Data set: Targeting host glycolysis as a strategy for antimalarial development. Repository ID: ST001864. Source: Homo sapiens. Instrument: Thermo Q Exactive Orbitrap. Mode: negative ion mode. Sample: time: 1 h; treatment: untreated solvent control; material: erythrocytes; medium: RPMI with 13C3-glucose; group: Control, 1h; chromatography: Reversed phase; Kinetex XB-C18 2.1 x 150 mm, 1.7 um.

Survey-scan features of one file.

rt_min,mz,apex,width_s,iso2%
1.76,238.119,6.8e3,6,-
1.77,169.122,8.0e3,22,-
1.78,203.990,7.6e3,13,-
1.78,138.038,6.9e3,9,-
1.80,173.117,7.5e3,10,-
1.81,162.102,7.4e3,9,-
1.81,190.949,7.3e3,9,-
1.82,240.076,9.1e3,10,-
1.82,88.010,8.4e3,13,-
1.82,102.063,8.0e3,12,-
1.82,115.001,7.0e3,6,-
1.84,393.963,9.2e3,15,-
1.84,200.173,7.4e3,14,-
1.85,150.947,9.1e3,13,-
1.85,184.985,8.5e3,62,-
1.85,190.985,8.2e3,18,-
1.85,75.035,7.9e3,29,-
1.85,159.047,7.9e3,4,-
1.86,167.056,8.1e3,11,-
1.86,392.965,7.8e3,9,-
1.86,167.081,7.2e3,9,-
1.87,115.021,8.8e3,8,-
1.87,109.998,8.3e3,11,-
1.87,213.925,7.6e3,6,-
1.87,215.041,6.8e3,11,-
1.90,135.055,8.7e3,28,-
1.90,119.008,7.7e3,36,-
1.91,178.043,9.4e3,68,-
1.91,219.098,8.8e3,18,-
1.91,172.097,8.7e3,15,-
1.91,193.061,8.3e3,6,-
1.91,228.204,7.9e3,25,-
1.93,90.932,8.4e3,14,-
1.93,87.035,8.1e3,13,-
1.95,187.096,6.6e3,8,-
1.97,177.058,8.8e3,10,-
1.97,69.009,8.2e3,10,-
1.97,86.000,8.1e3,10,-
1.97,157.969,8.0e3,5,-
1.97,116.042,7.1e3,8,-
1.98,118.968,6.8e3,6,-
1.98,185.056,6.6e3,5,-
2.01,173.117,8.4e3,30,-
2.01,115.021,7.3e3,9,-
2.01,392.965,7.2e3,6,-
2.02,171.047,7.2e3,18,-
2.02,200.173,7.1e3,4,-
2.03,88.047,8.7e3,14,-
2.03,223.028,7.8e3,8,-
2.03,109.022,6.4e3,8,-
2.03,142.013,6.3e3,9,-
2.06,168.029,8.4e3,17,-
2.06,143.081,7.0e3,14,-
2.06,115.001,6.8e3,10,-
2.07,96.031,9.0e3,17,-
2.07,213.149,7.6e3,18,-
2.07,173.046,6.2e3,8,-
2.09,147.967,6.9e3,6,-
2.10,260.104,8.5e3,36,-
2.10,190.985,7.3e3,11,-
2.10,116.931,7.1e3,5,-
2.10,157.097,6.4e3,8,-
2.10,183.004,6.1e3,13,-
2.10,208.072,6.0e3,7,-
2.11,232.997,8.3e3,7,-
2.11,212.927,8.0e3,11,-
2.11,172.957,6.8e3,6,-
2.13,151.014,7.1e3,11,-
2.13,73.039,6.9e3,6,-
2.13,187.096,6.8e3,4,-
2.15,137.053,7.6e3,14,-
2.15,141.010,5.8e3,18,-
2.17,173.056,7.6e3,7,-
2.18,159.065,9.1e3,10,-
2.18,118.968,8.2e3,24,-
2.18,192.077,6.2e3,6,-
2.19,102.063,8.8e3,14,-
2.19,115.021,7.0e3,14,-
2.19,89.924,6.4e3,12,-
2.21,116.919,7.3e3,25,-
2.21,161.063,7.2e3,5,-
2.21,106.917,6.8e3,9,-
2.21,83.049,6.0e3,6,-
2.22,123.044,7.9e3,11,-
2.22,147.967,7.8e3,9,-
2.22,369.925,6.0e3,9,-
2.23,143.008,8.0e3,16,-
2.23,77.012,6.8e3,5,-
2.23,121.050,6.3e3,4,-
2.25,148.039,8.2e3,19,-
2.25,241.074,8.2e3,8,-
2.25,88.010,8.1e3,22,-
2.26,74.031,6.8e3,6,-
2.26,113.053,6.6e3,16,-
2.27,138.038,8.3e3,16,-
2.27,130.058,5.8e3,8,-
2.29,86.000,7.3e3,6,-
2.30,125.023,8.9e3,41,-
2.30,267.065,8.3e3,44,-
2.30,195.077,6.7e3,10,-
2.30,115.002,5.6e3,7,-
2.31,190.949,7.3e3,12,-
2.34,149.023,6.8e3,11,-
2.35,137.054,7.4e3,20,-
2.37,198.051,9.1e3,34,-
2.38,168.029,8.1e3,6,-
2.38,142.086,7.7e3,23,-
2.38,264.160,7.2e3,16,-
2.38,186.051,7.0e3,30,-
2.38,167.081,6.2e3,5,-
2.39,109.022,7.6e3,14,-
2.39,177.058,7.6e3,19,-
2.39,183.040,6.8e3,6,-
2.41,106.917,6.7e3,7,-
2.43,228.204,8.2e3,14,-
2.43,61.988,6.7e3,9,-
2.43,130.094,6.5e3,18,-
2.45,115.021,8.2e3,13,-
2.45,119.945,7.9e3,13,-
2.45,196.894,6.7e3,7,-
2.46,129.065,7.8e3,22,-
2.49,86.000,7.5e3,6,-
2.50,94.039,6.5e3,13,-
2.50,87.035,6.3e3,6,-
2.51,183.040,8.2e3,21,-
2.51,151.014,7.1e3,13,-
2.51,133.013,7.0e3,6,-
2.52,214.071,8.1e3,20,-
2.52,73.039,7.6e3,18,-
2.52,141.054,7.2e3,20,-
2.52,185.056,6.8e3,31,-
2.54,60.007,7.5e3,11,-
2.54,168.077,7.1e3,10,-
2.54,165.029,6.0e3,10,-
2.55,118.931,9.1e3,9,-
2.55,138.038,8.2e3,14,-
2.55,131.008,8.1e3,14,-
2.55,393.963,7.1e3,6,-
2.55,213.925,6.6e3,8,-
2.56,164.034,8.3e3,14,-
2.56,74.031,7.4e3,4,-
2.56,223.028,6.8e3,18,-
2.56,193.061,6.7e3,9,-
2.56,211.133,5.4e3,8,-
2.58,75.026,8.7e3,52,-
2.58,222.120,7.5e3,18,-
2.58,183.004,6.4e3,8,-
2.60,125.023,8.7e3,13,-
2.60,195.077,7.7e3,28,-
2.62,207.967,5.9e3,10,-
2.64,250.144,9.2e3,37,-
2.66,187.097,7.8e3,13,-
2.66,260.104,6.3e3,15,-
2.67,133.013,8.2e3,12,-
2.67,190.985,7.7e3,6,-
2.67,210.921,7.0e3,6,-
2.67,219.007,6.5e3,6,-
2.68,75.035,6.4e3,5,-
2.70,205.072,6.6e3,11,-
2.71,116.919,7.9e3,14,-
2.71,369.925,7.9e3,6,-
2.71,103.030,6.3e3,7,-
2.72,130.058,7.9e3,13,-
2.74,151.061,9.3e3,42,-
2.74,193.061,8.0e3,6,-
2.74,91.930,7.4e3,26,-
2.75,149.023,9.4e3,32,-
2.75,118.049,8.8e3,39,-
2.75,165.029,8.6e3,11,-
2.75,157.011,8.6e3,14,-
2.75,142.013,8.0e3,6,-
2.76,142.086,7.3e3,7,-
2.76,113.053,6.9e3,17,-
2.78,116.931,8.2e3,8,-
2.78,115.021,7.9e3,8,-
2.78,200.173,7.9e3,32,-
2.78,115.001,7.4e3,21,-
2.78,174.946,7.1e3,9,-
2.79,102.063,8.4e3,38,-
2.79,143.990,8.0e3,11,-
2.79,264.160,8.0e3,12,-
2.79,213.925,6.4e3,6,-
2.80,106.979,8.2e3,5,-
2.80,318.974,8.2e3,10,-
2.80,130.094,7.0e3,9,-
2.82,125.927,8.7e3,24,-
2.82,94.039,7.5e3,18,-
2.83,173.056,7.6e3,12,-
2.83,225.062,7.4e3,6,-
2.84,198.051,7.0e3,7,-
2.84,238.119,6.9e3,9,-
2.85,222.120,8.2e3,5,-
2.85,140.081,7.4e3,8,-
2.88,75.026,8.5e3,9,-
2.88,173.117,8.3e3,21,-
2.88,118.931,7.5e3,18,-
2.89,159.065,8.9e3,10,-
2.89,61.988,7.7e3,13,-
2.92,69.009,8.0e3,13,-
2.92,116.931,7.9e3,6,-
